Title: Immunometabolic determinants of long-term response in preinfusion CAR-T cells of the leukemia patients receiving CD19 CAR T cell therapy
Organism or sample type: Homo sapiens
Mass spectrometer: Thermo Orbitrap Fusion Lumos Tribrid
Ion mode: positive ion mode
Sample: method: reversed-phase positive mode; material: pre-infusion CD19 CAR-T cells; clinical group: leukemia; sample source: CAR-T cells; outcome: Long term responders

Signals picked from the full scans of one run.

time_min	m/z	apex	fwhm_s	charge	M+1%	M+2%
1.76	223.992	2.0e5	7	-	-	-
1.76	110.009	1.6e5	24	-	-	-
1.77	137.132	1.0e6	7	-	-	-
1.77	113.107	7.3e5	19	-	-	-
1.77	462.147	3.0e5	89	-	-	-
1.77	129.018	2.9e5	8	-	-	-
1.77	265.034	2.2e5	7	-	-	-
1.79	215.016	9.1e5	6	-	-	-
1.80	137.132	1.0e6	3	-	-	-
1.80	428.037	4.5e5	52	-	-	-
1.80	210.061	3.1e5	6	-	-	-
1.82	202.089	1.5e5	19	-	-	-
1.83	137.046	1.2e6	6	-	-	-
1.84	123.117	2.9e5	16	-	-	-
1.84	365.069	2.4e5	7	-	-	-
1.84	114.066	1.7e5	124	-	-	-
1.85	386.047	3.0e5	5	-	-	-
1.87	124.039	6.9e5	5	-	-	-
1.87	204.123	2.2e5	9	-	-	-
1.88	135.945	7.8e5	9	-	-	-
1.88	118.943	6.5e5	9	-	-	-
1.88	150.058	2.7e5	5	-	-	-
1.89	130.050	7.4e5	14	-	-	-
1.89	129.066	6.1e5	61	-	-	-
1.90	111.055	4.8e5	155	-	-	-
1.90	178.283	3.1e5	3	-	-	-
1.90	140.071	1.5e5	13	-	-	-
1.91	224.068	3.1e5	8	-	-	-
1.91	349.055	2.7e5	7	-	-	-
1.91	160.116	1.8e5	159	-	-	-
1.92	371.066	1.6e5	15	-	-	-
1.93	137.132	1.2e6	6	-	-	-
1.93	130.050	7.0e5	6	-	-	-
1.95	330.073	3.7e5	6	-	-	-
1.96	131.052	3.9e5	21	-	-	-
1.97	123.117	3.1e5	21	-	-	-
1.97	193.122	2.0e5	119	-	-	-
1.98	141.066	9.2e5	59	-	-	-
1.98	135.945	8.9e5	5	-	-	-
1.98	145.068	4.9e5	48	-	-	-
1.98	135.044	3.0e5	130	-	-	-
1.99	137.132	1.1e6	2	-	-	-
1.99	124.039	7.7e5	5	-	-	-
1.99	538.164	1.6e5	54	-	-	-
2.00	183.077	1.9e5	76	-	-	-
2.02	113.107	7.8e5	8	-	-	-
2.02	155.082	6.1e5	195	-	-	-
2.03	159.028	8.7e5	8	-	-	-
2.03	124.039	6.8e5	9	-	-	-
2.03	125.036	6.6e5	16	-	-	-
2.03	132.037	4.3e5	5	-	-	-
2.03	129.055	2.1e5	38	-	-	-
2.03	202.088	1.8e5	19	-	-	-
2.04	130.050	7.0e5	4	-	-	-
2.04	115.050	5.0e5	79	-	-	-
2.05	137.132	1.1e6	5	-	-	-
2.05	133.043	1.8e5	4	-	-	-
2.06	131.031	6.1e5	4	-	-	-
2.06	139.050	4.4e5	19	-	-	-
2.07	127.075	3.8e5	44	-	-	-
2.07	593.158	2.5e5	79	-	-	-
2.07	120.056	1.8e5	99	-	-	-
2.08	241.023	7.0e5	12	-	-	-
2.08	125.036	5.7e5	4	-	-	-
2.08	235.015	3.7e5	7	-	-	-
2.08	178.284	3.1e5	6	-	-	-
2.08	529.035	3.0e5	7	-	-	-
2.08	156.066	2.2e5	134	-	-	-
2.08	111.117	2.1e5	134	-	-	-
2.09	131.031	9.9e5	4	-	-	-
2.09	415.094	6.3e5	5	-	-	-
2.09	431.058	5.4e5	5	1	17	-
2.09	160.032	5.2e5	7	-	-	-
2.09	130.024	4.6e5	5	-	-	-
2.09	218.035	4.4e5	7	-	-	-
2.09	296.984	3.9e5	6	-	-	-
2.09	113.020	3.4e5	5	-	-	-
2.09	267.023	3.0e5	6	-	-	-
2.09	292.005	3.0e5	7	-	-	-
2.09	137.071	2.3e5	67	-	-	-
2.09	114.026	2.2e5	8	-	-	-
2.09	169.061	2.2e5	91	-	-	-
2.09	545.007	1.6e5	4	-	-	-
2.09	469.012	1.5e5	5	-	-	-
2.09	247.007	1.5e5	5	-	-	-
2.09	140.070	1.5e5	9	-	-	-
2.10	446.023	1.5e6	5	-	-	-
2.10	197.059	1.1e6	6	-	-	-
2.10	179.049	1.0e6	6	1	9	-
2.10	132.037	1.0e6	6	-	-	-
2.10	141.015	9.7e5	6	1	19	-
2.10	417.070	9.7e5	5	1	13	-
2.10	447.030	8.3e5	5	1	18	15
2.10	151.054	5.7e5	6	-	-	-
2.10	402.033	5.5e5	5	-	-	-
2.10	140.009	4.7e5	6	-	-	-
2.10	131.052	4.3e5	11	-	-	-
2.10	281.012	3.6e5	9	-	-	-
2.10	133.043	3.2e5	5	-	-	-
2.10	129.018	2.8e5	8	-	-	-
2.10	303.958	2.1e5	12	-	-	-
2.10	459.010	2.0e5	7	-	-	-
2.10	150.048	1.9e5	7	-	-	-
2.10	216.033	1.8e5	5	-	-	-
2.10	112.014	1.7e5	7	-	-	-
2.10	415.080	1.6e5	5	-	-	-
2.11	295.976	8.9e5	10	-	-	-
2.11	437.028	5.0e5	5	-	-	-
2.11	627.110	2.3e5	5	-	-	-
2.11	205.981	2.1e5	8	-	-	-
2.11	223.992	2.0e5	8	-	-	-
2.11	424.015	1.6e5	6	-	-	-
2.12	135.945	7.3e5	4	-	-	-
2.12	215.016	7.1e5	6	-	-	-
2.12	125.036	6.1e5	6	-	-	-
2.12	437.075	1.9e5	6	-	-	-
2.12	213.080	1.8e5	6	-	-	-
2.12	139.002	1.5e5	7	-	-	-
2.13	145.134	3.0e5	204	-	-	-
2.13	210.061	2.6e5	7	-	-	-
2.13	265.034	2.4e5	8	-	-	-
2.13	441.998	1.7e5	4	-	-	-
2.16	159.065	2.0e5	145	-	-	-
2.17	331.002	2.2e5	160	-	-	-
2.17	255.232	2.2e5	25	-	-	-
2.17	129.054	1.6e5	5	-	-	-
2.19	130.050	1.4e6	7	-	-	-
2.20	129.055	2.0e5	7	-	-	-
2.21	137.132	1.1e6	9	-	-	-
2.22	125.036	5.9e5	5	-	-	-
2.22	183.174	2.6e5	161	-	-	-
2.23	141.959	1.3e6	32	-	-	-
2.23	235.169	3.6e5	191	-	-	-
2.26	135.945	1.0e6	15	-	-	-
2.26	116.966	7.8e5	39	-	-	-
2.26	127.039	6.9e5	7	-	-	-
2.26	242.202	1.8e5	81	-	-	-
2.28	127.050	3.8e5	187	-	-	-
2.29	140.071	1.7e5	18	-	-	-
2.29	355.044	1.7e5	33	-	-	-
2.30	429.089	6.9e5	183	-	-	-
2.31	113.107	6.5e5	4	-	-	-
2.31	131.052	3.5e5	7	-	-	-
2.32	137.132	1.1e6	6	-	-	-
2.33	224.068	3.1e5	8	-	-	-
2.34	127.039	7.0e5	5	-	-	-
2.35	178.286	3.1e5	5	-	-	-
2.36	141.066	8.2e5	2	-	-	-
2.36	124.039	7.3e5	5	-	-	-
2.36	123.117	2.8e5	5	-	-	-
2.36	126.055	6.3e5	29	-	-	-
2.36	138.136	1.7e5	146	-	-	-
2.38	118.943	8.5e5	31	-	-	-
2.38	139.050	5.0e5	43	-	-	-
2.38	188.092	2.0e5	9	-	-	-
2.40	202.087	1.5e5	30	-	-	-
2.41	125.036	6.4e5	18	-	-	-
2.41	114.055	5.9e5	4	-	-	-
2.42	181.086	1.5e5	102	-	-	-
2.43	184.969	2.1e5	29	-	-	-
2.44	519.139	1.0e6	184	-	-	-
2.44	124.039	7.2e5	7	-	-	-
2.44	138.055	3.3e5	133	-	-	-
2.45	137.132	1.2e6	10	-	-	-
2.45	141.066	8.8e5	105	-	-	-
2.46	135.945	1.0e6	13	-	-	-
2.47	113.964	5.6e5	23	-	-	-
2.48	127.039	7.8e5	11	-	-	-
2.48	123.117	3.4e5	39	-	-	-
2.50	109.101	4.5e5	29	-	-	-
2.51	165.066	2.0e5	133	-	-	-
2.52	178.286	2.7e5	6	-	-	-
2.55	124.039	6.9e5	12	-	-	-
2.55	229.019	1.8e5	16	-	-	-
2.56	137.132	1.1e6	4	-	-	-
2.56	227.219	8.8e5	133	-	-	-
2.56	178.284	3.6e5	4	-	-	-
2.56	213.923	2.4e5	13	-	-	-
2.56	185.117	1.6e5	27	-	-	-
2.57	113.034	8.7e5	9	-	-	-
2.57	113.107	7.7e5	27	-	-	-
2.57	127.039	6.9e5	3	1	12	-
2.57	152.997	1.5e5	24	-	-	-
2.58	118.943	8.8e5	20	-	-	-
2.61	130.050	7.3e5	3	-	-	-
2.61	136.076	4.9e5	16	-	-	-
2.62	447.118	5.8e5	181	-	-	-
2.62	136.021	1.7e5	179	-	-	-
2.62	277.180	1.5e5	95	-	-	-
2.63	140.034	2.1e5	182	-	-	-
2.64	105.048	8.7e5	2	-	-	-
2.65	178.286	2.1e5	8	-	-	-
2.66	191.034	3.4e5	10	-	-	-
2.66	381.034	3.1e5	9	-	-	-
2.66	274.955	1.8e5	11	-	-	-
2.67	181.026	5.2e5	6	-	-	-
2.67	204.973	1.6e5	8	-	-	-
2.69	113.034	9.8e5	9	-	-	-
2.69	221.976	3.6e5	9	-	-	-
2.69	395.999	2.7e5	9	-	-	-
2.69	390.112	1.8e5	64	-	-	-
2.69	212.955	1.7e5	6	-	-	-
2.69	463.147	1.5e5	15	-	-	-
2.69	179.070	1.5e5	60	-	-	-
2.70	307.038	9.0e5	8	1	13	-
2.70	125.036	6.7e5	19	-	-	-
2.70	287.079	4.7e5	8	-	-	-
2.70	202.001	3.5e5	8	-	-	-
2.70	211.033	3.3e5	10	-	-	-
2.70	305.090	2.5e5	8	-	-	-
2.70	184.028	2.4e5	9	-	-	-
2.70	431.086	1.7e5	42	-	-	-
2.70	344.028	1.6e5	8	-	-	-
2.70	230.992	1.6e5	8	-	-	-
2.70	334.043	1.5e5	9	-	-	-
2.71	130.050	7.9e5	6	-	-	-
2.71	126.055	6.1e5	7	-	-	-
2.71	114.055	6.1e5	15	-	-	-
2.71	405.109	4.9e5	8	-	-	-
2.71	131.052	3.9e5	26	-	-	-
2.71	284.061	2.1e5	9	-	-	-
2.71	108.044	1.7e5	145	-	-	-
2.72	316.033	7.2e5	8	-	-	-
2.72	145.041	6.0e5	9	-	-	-
2.72	183.038	3.9e5	9	-	-	-
2.72	137.079	1.7e5	32	-	-	-
2.73	137.132	1.1e6	10	-	-	-
2.73	299.030	1.1e6	8	-	-	-
2.73	103.036	8.5e5	8	-	-	-
2.73	289.075	7.2e5	8	1	13	-
2.73	202.997	6.5e5	9	-	-	-
2.73	201.991	6.5e5	9	-	-	-
2.73	185.034	6.0e5	10	-	-	-
2.73	207.011	3.5e5	10	-	-	-
2.73	194.989	2.4e5	10	-	-	-
2.74	222.984	1.0e6	9	-	-	-
2.74	420.074	6.4e5	7	1	17	-
2.74	167.023	6.3e5	9	-	-	-
2.74	267.080	5.6e5	8	-	-	-
2.74	211.992	2.8e5	9	-	-	-
2.74	197.027	2.6e5	10	-	-	-
2.74	258.983	1.7e5	10	-	-	-
2.74	161.006	1.6e5	10	-	-	-
2.74	305.041	1.5e5	9	-	-	-
2.75	135.945	7.4e5	3	-	-	-
2.75	179.017	6.9e5	10	-	-	-
2.75	165.055	4.5e5	15	-	-	-
2.75	239.987	3.7e5	10	-	-	-
2.75	367.046	2.1e5	10	-	-	-
2.75	147.044	1.6e5	18	-	-	-
2.76	389.112	6.3e5	141	-	-	-
2.76	123.044	3.4e5	27	-	-	-
2.76	178.284	3.4e5	8	-	-	-
2.76	182.081	1.5e6	15	1	16	-
2.76	137.132	1.2e6	7	-	-	-
2.76	202.033	3.1e5	10	-	-	-
2.77	207.032	2.4e5	65	-	-	-
2.78	145.068	4.1e5	4	-	-	-
2.79	140.071	1.8e5	29	-	-	-
2.80	371.079	4.8e5	142	-	-	-
2.80	371.066	2.0e5	54	-	-	-
2.80	186.076	1.8e5	12	-	-	-
2.81	329.005	6.2e5	194	-	-	-
2.82	113.034	1.0e6	4	-	-	-
2.82	124.039	7.9e5	10	-	-	-
2.82	129.066	5.9e5	17	-	-	-
2.82	521.137	3.5e5	172	-	-	-
2.82	114.091	2.0e5	191	-	-	-
2.83	114.055	6.1e5	11	-	-	-
2.83	115.050	5.1e5	25	-	-	-
2.83	594.158	1.6e5	114	-	-	-
2.84	126.055	6.0e5	30	-	-	-
2.84	174.985	1.5e5	21	-	-	-
2.85	135.945	1.2e6	9	-	-	-
2.86	131.052	3.5e5	4	-	-	-
2.86	430.089	2.5e5	165	-	-	-
2.87	127.039	7.9e5	43	1	10	-
2.87	122.096	4.3e5	45	-	-	-
2.88	610.184	1.7e5	12	-	-	-
2.90	137.132	1.2e6	3	-	-	-
2.90	144.961	2.0e5	120	-	-	-
2.91	308.091	1.5e5	18	-	-	-
2.92	125.036	6.5e5	2	-	-	-
2.93	118.943	8.6e5	6	-	-	-
2.97	118.943	9.3e5	13	-	-	-
2.97	577.126	1.7e5	95	-	-	-
2.98	135.945	1.1e6	5	-	-	-
2.98	113.107	6.6e5	7	-	-	-
2.98	113.964	6.0e5	12	-	-	-
2.99	116.966	8.2e5	41	-	-	-
2.99	125.036	6.6e5	4	-	-	-
2.99	114.055	5.6e5	5	-	-	-
3.00	137.132	1.2e6	10	-	-	-
3.00	113.034	8.6e5	7	-	-	-
3.00	371.074	5.4e5	181	-	-	-
3.00	139.050	4.4e5	5	-	-	-
3.00	115.112	2.3e5	101	-	-	-
3.01	224.068	3.3e5	25	-	-	-
3.01	355.044	1.8e5	23	-	-	-
3.01	140.070	1.6e5	8	-	-	-
3.02	322.077	3.4e5	8	-	-	-
3.03	124.059	1.6e5	10	-	-	-
3.03	341.018	1.6e5	11	-	-	-
3.05	132.102	1.2e6	2	-	-	-
3.05	114.055	5.8e5	7	-	-	-
3.05	129.127	2.7e5	178	-	-	-
3.06	135.945	1.1e6	5	-	-	-
3.06	113.107	6.9e5	19	-	-	-
3.06	125.036	5.9e5	4	-	-	-
3.07	613.159	7.1e5	8	1	27	-
3.08	308.082	3.3e5	8	2	43	-
3.09	269.978	2.3e5	60	-	-	-
3.09	484.117	1.7e5	7	-	-	-
3.10	307.585	9.9e5	8	-	-	-
3.10	139.050	4.3e5	47	-	-	-
3.11	124.039	6.8e5	8	-	-	-
3.11	130.050	6.4e5	2	-	-	-
3.11	125.036	6.0e5	3	-	-	-
3.11	129.055	2.2e5	68	-	-	-
3.12	140.071	1.7e5	14	-	-	-
3.14	137.132	1.2e6	5	-	-	-
3.16	359.064	3.2e5	138	-	-	-
3.17	504.108	2.0e5	35	-	-	-
3.17	376.096	1.9e5	15	-	-	-
3.18	448.118	2.1e5	86	-	-	-
3.18	149.023	2.1e5	9	-	-	-
3.19	106.992	2.8e5	76	-	-	-
3.19	171.065	1.5e5	17	-	-	-
3.20	178.283	4.0e5	3	-	-	-
3.20	128.071	3.7e5	33	-	-	-
3.20	189.089	1.9e5	4	-	-	-
3.21	110.060	6.1e5	9	-	-	-
3.21	122.096	5.7e5	31	-	-	-
3.21	287.008	4.6e5	8	-	-	-
3.21	232.056	3.1e5	7	-	-	-
3.21	258.055	3.0e5	7	-	-	-
3.21	244.049	2.4e5	8	-	-	-
3.21	226.048	2.1e5	8	-	-	-
3.21	419.093	2.0e5	7	-	-	-
3.21	242.011	1.8e5	8	-	-	-
3.22	125.036	6.4e5	9	-	-	-
3.22	142.086	3.6e5	9	-	-	-
3.22	419.141	2.4e5	5	-	-	-
3.22	202.089	2.1e5	54	-	-	-
3.22	600.207	1.6e5	4	-	-	-
3.22	182.962	1.5e5	59	-	-	-
3.23	413.123	2.8e5	7	-	-	-
3.23	278.014	1.7e5	7	-	-	-
3.24	135.945	1.1e6	6	-	-	-
3.24	124.076	8.2e5	7	-	-	-
3.24	131.052	3.6e5	36	-	-	-
3.24	224.068	3.1e5	4	-	-	-
3.25	188.084	3.3e5	7	-	-	-
3.25	189.090	1.8e5	2	-	-	-
3.26	129.066	5.8e5	19	-	-	-
3.28	115.050	4.5e5	50	-	-	-
3.29	127.075	3.3e5	6	-	-	-
3.30	127.087	3.8e5	39	-	-	-
3.31	226.060	1.7e5	15	-	-	-
3.32	102.970	3.9e5	129	-	-	-
3.33	268.978	9.5e5	182	-	-	-
3.33	132.102	8.8e5	2	-	-	-
3.33	130.050	7.0e5	6	-	-	-
3.33	124.039	6.7e5	10	-	-	-
3.34	116.966	8.2e5	21	-	-	-
3.34	144.066	4.4e5	162	-	-	-
3.34	371.137	2.0e5	149	-	-	-
3.35	371.124	4.5e5	165	-	-	-
3.35	140.070	1.6e5	3	-	-	-
3.36	124.039	6.9e5	3	-	-	-
3.36	126.055	5.5e5	4	-	-	-
3.38	114.055	5.4e5	8	-	-	-
3.39	135.945	1.1e6	9	-	-	-
3.39	118.943	8.7e5	18	-	-	-
3.39	125.036	6.2e5	13	-	-	-
3.41	137.132	1.2e6	8	-	-	-
3.41	113.034	9.0e5	19	-	-	-
3.41	129.066	5.8e5	29	-	-	-
3.41	126.055	5.4e5	3	-	-	-
3.41	224.068	3.0e5	6	-	-	-
3.41	127.075	2.9e5	3	-	-	-
3.42	115.087	4.8e5	13	-	-	-
3.43	286.010	2.0e5	52	-	-	-
3.44	137.071	2.0e5	34	-	-	-
3.45	135.945	1.1e6	7	-	-	-
3.45	116.966	8.1e5	7	-	-	-
3.46	113.096	2.4e5	180	-	-	-
3.46	300.062	1.1e6	136	-	-	-
3.46	371.129	5.3e5	179	-	-	-
3.46	226.043	3.2e5	44	-	-	-
3.47	137.132	1.1e6	6	-	-	-
3.47	146.938	1.6e5	54	-	-	-
3.48	176.092	6.8e5	9	-	-	-
3.48	115.087	4.7e5	80	-	-	-
3.50	299.079	1.2e6	134	1	16	-
3.51	227.022	1.2e6	134	-	-	-
3.51	126.055	5.5e5	8	-	-	-
3.51	131.052	3.6e5	5	-	-	-
3.51	246.233	3.3e5	130	-	-	-
3.51	341.052	1.9e5	13	-	-	-
